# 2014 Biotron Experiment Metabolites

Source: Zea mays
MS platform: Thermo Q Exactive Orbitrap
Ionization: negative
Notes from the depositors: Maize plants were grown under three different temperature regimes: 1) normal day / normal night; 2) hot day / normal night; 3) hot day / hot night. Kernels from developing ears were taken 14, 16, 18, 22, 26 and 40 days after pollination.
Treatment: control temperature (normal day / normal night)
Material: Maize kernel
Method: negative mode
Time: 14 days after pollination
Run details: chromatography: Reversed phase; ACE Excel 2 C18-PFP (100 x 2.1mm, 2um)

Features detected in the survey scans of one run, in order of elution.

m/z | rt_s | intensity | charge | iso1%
157.9785 | 339 | 4.6e4 | - | -
286.9333 | 341 | 4.6e4 | - | -
96.9597 | 342 | 2.2e5 | - | -
112.9822 | 343 | 6.0e4 | - | -
75.0081 | 344 | 1.7e5 | - | -
197.9398 | 345 | 1.2e5 | - | -
111.0085 | 349 | 5.5e4 | - | -
141.0193 | 351 | 6.9e4 | - | -
111.0085 | 352 | 5.3e4 | - | -
243.0504 | 352 | 4.3e4 | - | -
134.0471 | 354 | 1.9e5 | - | -
302.0654 | 355 | 1.9e5 | 1 | 12
380.0814 | 355 | 1.4e5 | 1 | 16
266.0895 | 355 | 1.0e5 | - | -
75.0081 | 356 | 1.7e5 | - | -
245.1137 | 358 | 6.4e4 | - | -
111.0085 | 358 | 5.4e4 | - | -
142.9749 | 359 | 4.8e4 | - | -
75.0081 | 364 | 1.8e5 | - | -
117.0556 | 365 | 3.2e5 | - | -
185.0428 | 366 | 8.1e4 | - | -
413.0680 | 366 | 6.7e4 | - | -
323.0979 | 367 | 2.2e5 | 1 | 13
100.0036 | 367 | 1.9e5 | - | -
88.0035 | 367 | 1.3e5 | - | -
130.0144 | 367 | 7.0e4 | - | -
103.0033 | 367 | 4.8e4 | - | -
345.0801 | 367 | 2.1e5 | 1 | 14
84.0085 | 367 | 6.7e4 | - | -
505.9886 | 368 | 7.7e4 | - | -
111.0085 | 368 | 5.3e4 | - | -
188.9074 | 369 | 4.7e4 | - | -
309.1194 | 371 | 5.4e4 | - | -
173.0816 | 371 | 7.1e4 | - | -
112.9822 | 371 | 6.7e4 | - | -
111.0086 | 371 | 5.2e4 | - | -
112.9722 | 372 | 4.3e4 | - | -
567.9156 | 373 | 5.7e4 | - | -
371.5376 | 373 | 5.6e4 | - | -
196.8940 | 373 | 4.3e4 | - | -
341.0904 | 373 | 5.1e4 | - | -
131.0348 | 374 | 2.8e5 | 1 | 7
111.0085 | 374 | 5.3e4 | - | -
180.8994 | 375 | 9.4e4 | - | -
155.9913 | 375 | 4.3e4 | - | -
267.0731 | 375 | 1.0e5 | 1 | 10
231.9311 | 376 | 8.3e4 | - | -
277.0858 | 380 | 1.6e5 | 1 | 12
299.0677 | 380 | 5.6e4 | - | -
329.0866 | 380 | 5.2e4 | - | -
197.9628 | 380 | 4.7e4 | - | -
100.0036 | 380 | 1.4e5 | - | -
182.0459 | 380 | 1.2e5 | - | -
362.0164 | 380 | 7.3e4 | 1 | 15
318.0091 | 380 | 7.0e4 | - | -
164.0714 | 381 | 2.9e5 | 1 | 9
300.0463 | 381 | 1.5e5 | 1 | 15
310.0013 | 381 | 1.2e5 | 1 | 14
430.0047 | 381 | 4.8e4 | - | -
294.0295 | 381 | 1.1e5 | 1 | 18
232.0589 | 382 | 4.4e5 | 1 | 11
368.0338 | 382 | 5.4e4 | - | -
318.0602 | 382 | 7.0e4 | - | -
486.0465 | 382 | 5.8e4 | - | -
412.0427 | 382 | 5.6e4 | - | -
340.0424 | 382 | 4.3e4 | - | -
328.0900 | 383 | 2.2e5 | - | -
418.0594 | 383 | 2.0e5 | 1 | 14
372.0797 | 383 | 4.8e4 | - | -
441.1241 | 383 | 1.1e5 | 1 | 20
111.0086 | 383 | 5.1e4 | - | -
112.9822 | 384 | 7.4e4 | - | -
347.0984 | 385 | 1.7e5 | 1 | 18
226.9272 | 388 | 9.7e4 | - | -
89.0239 | 388 | 2.4e5 | - | -
154.9282 | 391 | 6.6e4 | - | -
112.9724 | 391 | 5.1e4 | - | -
96.9597 | 391 | 2.2e5 | - | -
485.1513 | 391 | 4.3e4 | - | -
157.0115 | 392 | 7.8e4 | - | -
217.0652 | 392 | 5.3e4 | - | -
83.0245 | 393 | 1.5e5 | - | -
112.9822 | 393 | 5.9e4 | - | -
303.0835 | 393 | 1.1e5 | 1 | 13
257.0775 | 394 | 2.2e5 | 1 | 10
552.0365 | 394 | 4.5e4 | - | -
230.5295 | 394 | 1.5e5 | - | -
111.0086 | 394 | 6.6e4 | - | -
484.0480 | 394 | 2.6e5 | 1 | 15
312.0720 | 395 | 3.0e5 | 1 | 16
380.0601 | 395 | 5.3e4 | - | -
279.1081 | 395 | 9.7e4 | 1 | 12
90.9936 | 395 | 4.5e4 | - | -
538.1269 | 396 | 9.5e4 | 1 | 23
344.0986 | 396 | 1.8e5 | 1 | 15
200.0565 | 396 | 5.4e4 | - | -
211.0223 | 396 | 4.6e4 | - | -
111.0085 | 397 | 1.3e5 | - | -
482.9616 | 397 | 1.1e5 | - | -
401.1092 | 397 | 4.6e4 | - | -
143.0349 | 397 | 2.6e5 | 1 | 7
558.0938 | 397 | 4.0e5 | 1 | 23
230.9558 | 397 | 1.1e5 | - | -
580.0771 | 398 | 1.7e5 | 1 | 31
204.9562 | 398 | 8.4e4 | - | -
648.0647 | 398 | 4.5e4 | - | -
128.9749 | 398 | 6.1e4 | - | -
345.0827 | 399 | 3.4e5 | 1 | 18
367.0645 | 399 | 1.2e5 | 1 | 16
287.0996 | 399 | 5.7e4 | - | -
299.0771 | 399 | 2.4e5 | 1 | 15
156.0666 | 400 | 4.7e5 | - | -
137.0243 | 400 | 7.7e4 | - | -
403.1832 | 400 | 4.9e4 | - | -
365.0436 | 401 | 1.2e5 | - | -
246.0591 | 401 | 8.6e4 | - | -
271.9407 | 401 | 2.0e5 | 2 | 21
219.0403 | 401 | 1.5e5 | 1 | 9
281.0409 | 401 | 6.7e4 | - | -
261.0062 | 401 | 6.7e4 | - | -
283.0683 | 401 | 5.3e4 | - | -
427.0139 | 401 | 4.7e4 | - | -
291.0397 | 401 | 1.9e5 | - | -
359.0265 | 401 | 1.0e5 | 1 | 31
259.0582 | 401 | 6.4e4 | - | -
112.9822 | 402 | 5.6e4 | - | -
347.0975 | 402 | 1.1e5 | 1 | 16
273.0586 | 402 | 4.4e4 | - | -
384.0926 | 402 | 1.8e5 | 1 | 20
435.1505 | 402 | 6.7e4 | 1 | 21
292.0417 | 402 | 6.3e4 | - | -
357.0891 | 403 | 5.7e4 | - | -
90.9938 | 403 | 4.2e4 | - | -
279.1081 | 403 | 1.8e5 | - | -
544.8888 | 403 | 1.2e5 | - | -
267.0731 | 403 | 4.8e4 | - | -
321.0728 | 403 | 4.5e4 | - | -
174.0593 | 404 | 5.7e4 | - | -
92.0066 | 404 | 2.1e5 | - | -
404.1130 | 404 | 4.3e4 | - | -
287.0877 | 404 | 1.6e5 | 1 | 13
354.0777 | 404 | 1.3e5 | - | -
403.1717 | 404 | 4.9e4 | - | -
241.0831 | 405 | 6.9e4 | - | -
112.9822 | 405 | 6.7e4 | - | -
355.0742 | 405 | 4.7e4 | - | -
224.0537 | 405 | 1.6e5 | - | -
246.0979 | 406 | 4.6e4 | - | -
149.0275 | 408 | 8.8e4 | - | -
306.0939 | 408 | 4.8e4 | - | -
382.5497 | 408 | 1.0e5 | - | -
430.1127 | 409 | 2.8e5 | 1 | 14
498.0998 | 409 | 7.2e4 | - | -
279.1081 | 409 | 1.1e5 | 1 | 12
91.0126 | 410 | 4.5e4 | - | -
211.0223 | 410 | 9.8e4 | - | -
189.0404 | 410 | 8.2e4 | - | -
296.1000 | 410 | 5.1e4 | - | -
187.0247 | 410 | 3.2e5 | 1 | 9
276.9939 | 410 | 9.0e4 | - | -
152.0351 | 410 | 5.9e4 | - | -
255.0121 | 411 | 4.2e5 | 1 | 9
344.9813 | 411 | 7.0e4 | - | -
316.9826 | 411 | 5.3e4 | - | -
322.9995 | 411 | 9.3e4 | 1 | 16
225.0879 | 411 | 9.0e4 | - | -
75.0081 | 412 | 1.5e5 | - | -
129.0558 | 412 | 3.2e5 | 1 | 7
708.1220 | 412 | 7.0e4 | 1 | 27
686.1404 | 413 | 2.9e5 | 1 | 28
197.0426 | 413 | 5.4e4 | - | -
367.0796 | 414 | 6.9e4 | - | -
331.1037 | 414 | 6.6e4 | 1 | 20
445.0963 | 415 | 1.6e5 | 1 | 18
131.0713 | 415 | 4.6e4 | - | -
167.0351 | 415 | 4.4e4 | - | -
96.9597 | 415 | 2.1e5 | - | -
179.0348 | 415 | 5.7e4 | - | -
530.1508 | 416 | 7.0e4 | - | -
102.9486 | 416 | 6.1e4 | - | -
112.9724 | 416 | 6.3e4 | - | -
90.9938 | 416 | 4.6e4 | - | -
331.0666 | 418 | 1.3e5 | 1 | 14
120.0124 | 418 | 4.9e4 | - | -
141.0306 | 419 | 4.8e4 | - | -
178.9490 | 419 | 1.0e5 | - | -
206.0458 | 421 | 5.9e4 | - | -
311.0809 | 421 | 3.0e5 | 1 | 15
173.0816 | 421 | 7.0e4 | - | -
379.0678 | 422 | 7.7e4 | 1 | 17
75.0081 | 423 | 1.5e5 | - | -
320.8857 | 423 | 6.9e4 | - | -
181.9764 | 423 | 6.8e4 | - | -
471.1355 | 424 | 1.9e5 | 1 | 20
293.1241 | 424 | 5.1e4 | - | -
309.1089 | 424 | 3.5e5 | 1 | 15
189.0768 | 424 | 2.1e5 | 1 | 10
331.0909 | 424 | 8.8e4 | 1 | 20
211.0587 | 424 | 4.9e4 | - | -
539.1233 | 424 | 4.2e4 | - | -
401.1090 | 424 | 7.0e4 | - | -
314.0700 | 424 | 4.3e4 | - | -
112.9822 | 426 | 8.3e4 | - | -
112.9988 | 426 | 4.6e5 | 1 | 4
248.9090 | 426 | 6.8e4 | - | -
315.0716 | 427 | 1.2e5 | 1 | 16
120.0124 | 427 | 1.2e5 | - | -
129.9757 | 427 | 8.9e4 | - | -
300.0907 | 427 | 7.2e4 | - | -
368.0786 | 427 | 4.4e4 | - | -
445.0964 | 427 | 5.8e4 | - | -
331.1037 | 427 | 3.1e5 | 1 | 15
377.1083 | 427 | 2.8e5 | 1 | 18
237.0764 | 428 | 5.8e4 | - | -
283.0819 | 428 | 4.8e4 | - | -
187.0611 | 428 | 5.7e4 | - | -
214.0719 | 428 | 4.2e4 | - | -
368.0978 | 429 | 1.1e5 | 1 | 21
235.0195 | 429 | 3.2e5 | 1 | 8
213.0378 | 429 | 2.8e5 | 1 | 8
303.0073 | 429 | 9.7e4 | - | -
167.0324 | 429 | 4.4e5 | 1 | 6
189.0405 | 429 | 2.3e5 | 1 | 10
229.0025 | 429 | 9.7e4 | - | -
382.0996 | 429 | 5.5e4 | - | -
257.0277 | 429 | 5.0e4 | - | -
391.1222 | 430 | 2.0e5 | 1 | 20
296.9900 | 430 | 7.6e4 | - | -
112.9726 | 430 | 5.3e4 | - | -
375.0934 | 430 | 2.1e5 | 1 | 19
397.0750 | 430 | 1.9e5 | 1 | 17
465.0623 | 430 | 7.1e4 | - | -
157.0144 | 430 | 4.3e4 | - | -
459.1096 | 431 | 5.3e4 | - | -
132.8677 | 431 | 4.0e5 | - | -
134.8651 | 431 | 2.3e5 | - | -
136.8631 | 431 | 1.0e5 | - | -
158.0821 | 431 | 8.8e4 | - | -
326.9027 | 431 | 1.5e5 | - | -
180.9235 | 431 | 4.6e4 | - | -
96.9597 | 432 | 2.1e5 | - | -
261.0070 | 432 | 4.8e4 | - | -
184.0613 | 433 | 2.9e5 | 1 | 8
252.0486 | 433 | 5.0e4 | - | -
486.6712 | 433 | 1.3e5 | 2 | 61
314.0701 | 433 | 1.0e5 | - | -
339.1193 | 433 | 7.0e4 | - | -
199.0069 | 433 | 5.7e4 | - | -
347.0983 | 433 | 5.4e4 | - | -
443.0503 | 434 | 1.9e5 | 1 | 22
371.0507 | 434 | 1.6e5 | 1 | 15
151.0398 | 434 | 9.9e4 | - | -
414.1032 | 434 | 7.7e4 | 1 | 20
439.0382 | 434 | 5.3e4 | 1 | 28
349.0695 | 434 | 3.2e5 | 1 | 15
411.0689 | 434 | 1.4e5 | 1 | 16
627.1920 | 434 | 1.4e5 | 1 | 32
649.1734 | 434 | 1.3e5 | 1 | 31
511.0382 | 434 | 1.2e5 | - | -
461.1303 | 434 | 8.7e4 | - | -
497.6623 | 434 | 5.8e4 | 2 | 68
413.0177 | 434 | 4.6e4 | - | -
717.1615 | 434 | 4.3e4 | 1 | 33
517.0546 | 434 | 2.0e5 | 1 | 24
579.0259 | 434 | 9.4e4 | 1 | 22
433.0514 | 434 | 6.9e4 | 1 | 20
585.0425 | 434 | 5.7e4 | 1 | 28
259.1293 | 435 | 4.7e4 | - | -
111.0086 | 436 | 5.6e4 | - | -
728.1526 | 436 | 1.0e5 | 1 | 29
367.0647 | 437 | 7.4e4 | 1 | 20
598.1400 | 437 | 8.9e4 | 1 | 26
256.0261 | 437 | 8.1e4 | - | -
413.0700 | 437 | 6.8e4 | - | -
413.1059 | 437 | 4.5e4 | - | -
190.0540 | 437 | 4.7e5 | 1 | 7
345.1182 | 437 | 2.2e5 | 1 | 16
530.1506 | 438 | 3.7e5 | 1 | 24
111.0086 | 438 | 5.3e4 | - | -
198.0771 | 438 | 5.0e4 | - | -
206.0457 | 438 | 4.3e5 | - | -
198.8941 | 438 | 7.6e4 | - | -
274.0328 | 439 | 1.2e5 | 1 | 16
189.0768 | 439 | 3.1e5 | 1 | 9
112.9725 | 439 | 5.3e4 | - | -
185.0930 | 439 | 4.7e4 | - | -
90.9938 | 439 | 4.2e4 | - | -
219.0872 | 440 | 1.3e5 | - | -
211.0585 | 440 | 7.9e4 | - | -
342.0825 | 440 | 2.0e5 | - | -
388.0879 | 440 | 1.2e5 | 1 | 14
112.9822 | 440 | 8.1e4 | - | -
407.1192 | 440 | 6.3e4 | - | -
410.0705 | 440 | 5.5e4 | - | -
297.0567 | 440 | 5.3e4 | - | -
229.0690 | 441 | 2.1e5 | 1 | 9
343.1033 | 441 | 1.2e5 | 1 | 19
373.1133 | 441 | 5.3e4 | - | -
361.1132 | 441 | 5.3e4 | - | -
427.0849 | 442 | 7.5e4 | 1 | 20
306.9184 | 442 | 7.6e4 | - | -
260.8730 | 444 | 5.7e4 | - | -
112.9725 | 444 | 5.8e4 | - | -
152.9783 | 444 | 4.0e5 | - | -
254.9262 | 444 | 1.2e5 | - | -
414.1033 | 444 | 7.1e4 | 1 | 20
207.9311 | 444 | 6.5e4 | - | -
130.9836 | 445 | 5.0e4 | - | -
403.5548 | 445 | 4.8e4 | - | -
530.1506 | 445 | 3.7e5 | 1 | 25
304.9137 | 445 | 1.3e5 | 1 | 9
598.1398 | 445 | 8.3e4 | 1 | 27
170.9442 | 445 | 7.8e4 | - | -
281.1113 | 446 | 4.4e4 | - | -
259.1293 | 446 | 1.4e5 | 1 | 12
446.9055 | 446 | 8.1e4 | - | -
264.0541 | 446 | 6.0e4 | - | -
452.9223 | 446 | 5.3e4 | - | -
129.0558 | 446 | 4.9e5 | 1 | 8
164.9272 | 446 | 2.4e5 | - | -
332.0586 | 446 | 2.3e5 | 1 | 12
307.1032 | 446 | 6.6e4 | - | -
322.9139 | 446 | 5.4e4 | - | -
134.0471 | 447 | 2.0e5 | 1 | 8
232.9444 | 447 | 1.9e5 | - | -
197.0426 | 447 | 9.2e4 | - | -
112.9822 | 447 | 8.3e4 | - | -
410.0745 | 447 | 2.1e5 | 1 | 16
296.0820 | 447 | 1.3e5 | 1 | 13
114.9897 | 447 | 1.2e5 | - | -
146.9610 | 447 | 1.6e5 | - | -
378.9175 | 448 | 2.2e5 | - | -
166.9240 | 448 | 8.6e4 | - | -
188.9328 | 448 | 6.7e4 | - | -
102.9565 | 448 | 4.6e5 | - | -
126.9793 | 448 | 1.5e5 | - | -
337.1498 | 448 | 1.5e5 | 1 | 13
238.9318 | 448 | 1.1e5 | - | -
232.9145 | 448 | 8.5e4 | - | -
368.8891 | 448 | 4.3e4 | - | -
258.9158 | 449 | 2.2e5 | - | -
232.0827 | 449 | 1.9e5 | 1 | 11
394.8907 | 449 | 8.3e4 | - | -
405.1376 | 449 | 4.2e4 | - | -
316.9479 | 449 | 4.2e5 | 1 | 7
104.9537 | 449 | 1.8e5 | - | -
384.9346 | 449 | 1.5e5 | 1 | 10
372.9016 | 449 | 7.2e4 | - | -
235.9260 | 449 | 6.6e4 | - | -
294.9531 | 449 | 5.7e4 | - | -
254.0645 | 449 | 5.5e4 | - | -
216.0874 | 449 | 4.9e4 | - | -
175.9593 | 449 | 1.6e5 | - | -
300.9022 | 450 | 6.0e4 | - | -
158.9785 | 450 | 4.4e5 | 1 | 12
277.1226 | 450 | 1.5e5 | 1 | 14
176.9602 | 450 | 6.0e4 | - | -
343.1034 | 451 | 1.4e5 | 1 | 18
389.1086 | 451 | 1.2e5 | 1 | 18
233.0195 | 451 | 5.5e4 | - | -
265.0304 | 451 | 3.3e5 | 1 | 10
440.0800 | 451 | 2.0e5 | 1 | 20
226.9661 | 451 | 1.5e5 | 1 | 13
333.0177 | 451 | 1.1e5 | - | -
259.0136 | 451 | 9.4e4 | - | -
411.0903 | 451 | 8.0e4 | 1 | 22
154.9960 | 451 | 4.5e4 | - | -
443.1919 | 452 | 1.4e5 | 1 | 23
784.1490 | 452 | 1.2e5 | 1 | 44
397.0749 | 452 | 1.1e5 | 1 | 14
128.9596 | 452 | 8.4e4 | - | -
327.0005 | 452 | 8.1e4 | - | -
112.9725 | 452 | 6.1e4 | - | -
508.0681 | 452 | 5.3e4 | - | -
210.0408 | 452 | 7.8e4 | - | -
393.0829 | 452 | 4.9e4 | - | -
409.1252 | 452 | 5.5e4 | - | -
391.1148 | 452 | 4.3e4 | - | -
80.9742 | 453 | 7.6e4 | - | -
443.0811 | 453 | 7.5e4 | 1 | 25
526.0554 | 453 | 9.3e4 | - | -
566.1478 | 453 | 8.5e4 | 1 | 35
536.0107 | 453 | 7.9e4 | - | -
494.0435 | 453 | 7.8e4 | - | -
588.0257 | 453 | 5.4e4 | - | -
118.9926 | 453 | 5.0e4 | - | -
573.0650 | 453 | 4.9e4 | - | -
634.0316 | 453 | 4.9e4 | - | -
640.0465 | 453 | 4.8e4 | - | -
742.2030 | 453 | 4.7e4 | - | -
588.1313 | 453 | 4.5e4 | - | -
488.0589 | 453 | 1.8e5 | - | -
566.0429 | 453 | 1.7e5 | 1 | 31
476.0307 | 453 | 1.0e5 | - | -
843.1393 | 453 | 6.6e4 | 1 | 45
375.0691 | 453 | 5.4e4 | - | -
763.1810 | 453 | 4.3e4 | - | -
817.1447 | 453 | 4.3e4 | - | -
450.0326 | 454 | 5.1e4 | - | -
139.0035 | 454 | 4.6e4 | - | -
